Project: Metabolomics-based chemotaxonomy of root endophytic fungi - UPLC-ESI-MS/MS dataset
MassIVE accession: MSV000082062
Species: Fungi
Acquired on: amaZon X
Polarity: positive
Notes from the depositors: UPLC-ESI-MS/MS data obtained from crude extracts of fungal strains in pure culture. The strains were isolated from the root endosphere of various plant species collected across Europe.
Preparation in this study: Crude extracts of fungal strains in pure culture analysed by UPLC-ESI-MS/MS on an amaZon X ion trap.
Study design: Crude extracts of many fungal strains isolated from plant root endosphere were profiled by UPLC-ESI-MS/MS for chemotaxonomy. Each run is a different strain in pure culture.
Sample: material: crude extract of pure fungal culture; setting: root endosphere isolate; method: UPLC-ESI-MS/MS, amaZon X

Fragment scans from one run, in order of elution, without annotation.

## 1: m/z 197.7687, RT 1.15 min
105.0651|19.19
107.1284|15.54
109.1262|16.77
111.0534|5.53
117.0221|6.99
119.0456|9.16
120.9362|15.33
121.1025|21.73
123.0220|9.35
127.0607|4.89
133.0163|56.79
135.0650|15.55
137.0516|100.00
139.0425|83.89
140.9280|15.42
149.0084|64.31
150.9976|10.84
153.0501|38.45
155.0221|5.62
161.0429|96.73
169.1469|6.24
178.0208|5.86
179.0123|45.56
185.9600|4.16

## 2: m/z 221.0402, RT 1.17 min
107.9901|15.05
158.8041|31.40
159.0321|17.16
160.0203|8.03
160.9354|69.38
162.9468|12.14
163.9907|28.93
165.1142|9.57
173.8025|10.92
175.0514|7.43
176.9521|45.87
177.1873|37.38
177.9594|18.87
179.0535|25.51
184.9593|19.20
185.1809|43.02
190.9594|9.66
193.0219|24.49
200.9233|8.26
201.1443|4.98
202.9815|100.00
219.0371|38.48

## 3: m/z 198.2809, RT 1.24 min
107.0886|8.02
109.0836|9.72
121.1082|67.09
123.0226|10.02
133.0872|22.90
134.0387|5.28
135.0659|7.66
137.0862|16.97
139.0532|43.04
149.0375|100.00
150.0529|6.37
150.9371|5.28
161.0428|86.13
179.0203|12.98
180.0648|4.59
181.1483|9.56

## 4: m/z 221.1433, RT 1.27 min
111.0580|63.13
135.0785|18.81
147.0536|35.38
147.8966|70.31
158.0203|19.79
159.1152|91.26
163.2097|68.95
167.0846|26.39
173.1783|46.80
175.1104|9.92
176.9594|38.48
177.1835|51.12
183.0830|20.17
184.9903|59.72
190.8344|50.63
201.2380|27.27
203.2155|44.09
207.9592|41.24
218.9605|100.00

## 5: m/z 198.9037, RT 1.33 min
103.1012|6.60
109.0138|5.06
110.9019|4.53
117.1465|5.90
119.0841|7.22
121.0879|47.17
123.0154|12.89
133.1070|24.65
135.0239|18.44
136.9806|6.34
139.1089|37.87
140.1152|5.17
148.9874|100.00
160.9955|37.94
161.9606|4.82
163.0497|8.18
169.8967|5.20
179.1047|14.06
181.1738|6.29

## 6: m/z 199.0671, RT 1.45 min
103.0448|11.74
105.0844|5.43
106.9901|8.33
107.9529|13.11
111.0753|14.66
117.1386|10.11
117.9278|9.74
122.9971|100.00
123.9282|6.35
125.0230|7.81
135.0879|80.86
137.0538|51.61
138.0516|16.65
138.8522|12.50
139.0722|56.15
149.0246|24.18
151.0529|10.55
153.0141|34.08
156.9281|4.17
158.8030|13.35
159.0232|10.41
161.0232|7.04
163.0215|46.92
167.0492|6.77
178.9543|37.99
180.9946|98.05

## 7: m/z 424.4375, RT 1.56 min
125.0501|17.03
139.0589|7.97
163.0618|9.38
181.0422|39.11
199.0602|47.02
323.9246|5.82
325.0414|100.00
326.0716|8.04
375.1418|9.84
415.0641|7.40

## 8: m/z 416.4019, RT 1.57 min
163.0971|11.68
181.0914|13.10
199.0984|93.46
308.0466|11.60
317.0960|100.00
318.0637|7.60
319.3111|7.35
320.2291|14.55
326.0082|10.10
326.7003|8.65
327.1038|16.24
327.3041|17.54
327.6636|6.75
327.8868|21.12
328.3317|20.19
328.8658|31.93
329.2034|29.54
329.7648|9.41
329.9494|18.81
330.2018|28.25
330.8502|18.41
331.9178|10.90
332.7057|18.58
333.2043|9.46
336.3504|7.50
336.7227|7.05
341.0442|9.63
347.3482|7.18
356.2310|7.09
365.9062|71.04
366.1524|24.07
366.4512|13.26
366.6527|10.24
376.3787|12.48
399.1005|48.46
400.1592|11.91

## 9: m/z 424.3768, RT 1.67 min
125.0742|17.30
139.0964|10.10
163.0390|7.66
181.0717|35.35
182.0249|7.12
199.0577|34.59
200.1080|5.16
324.0762|9.18
324.6674|5.95
325.0477|100.00
325.9555|6.10
375.3360|12.00
414.9241|6.25

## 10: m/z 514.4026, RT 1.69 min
415.1105|5.64
416.1029|100.00
477.9765|12.31

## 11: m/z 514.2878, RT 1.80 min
163.0775|4.21
254.9492|4.32
297.9716|9.05
315.9277|6.63
317.0898|8.01
318.1985|5.66
320.9607|4.27
371.0735|11.43
388.9954|17.10
390.9572|5.33
407.0586|9.52
414.0507|11.93
415.0995|30.98
416.1324|100.00
425.0404|4.65
431.9712|8.97
433.0597|49.58
433.9219|10.77
434.1176|4.28
435.0968|7.06
451.0532|40.33
452.0122|20.42
453.0361|19.51
469.8995|4.11
476.9743|8.21
477.3415|7.99
477.9846|36.74
478.8925|6.15
479.1411|5.43
495.0082|11.51
495.9857|34.13
496.1328|4.15
496.9678|7.33
499.9246|4.30

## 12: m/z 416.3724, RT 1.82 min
162.9200|6.49
181.0329|15.21
199.0627|39.40
200.0416|9.58
219.0349|21.73
221.0723|19.12
296.1177|5.83
315.3680|6.52
315.9271|9.72
317.0652|100.00
318.0032|27.27
327.1370|18.01
328.1891|29.91
329.1248|12.25
329.9185|8.74
330.1359|7.45
331.2178|11.93
331.7318|12.94
332.3271|7.62
336.3035|7.75
337.4130|5.72
339.0057|5.88
340.8830|5.97
358.0031|9.49
364.4042|8.04
364.7709|6.52
365.8848|29.42
366.1357|32.28
366.8099|6.09
370.9534|7.56
387.0483|20.12
392.9921|6.59
396.8871|5.87
397.2162|6.72
398.1589|8.14
399.0722|24.80
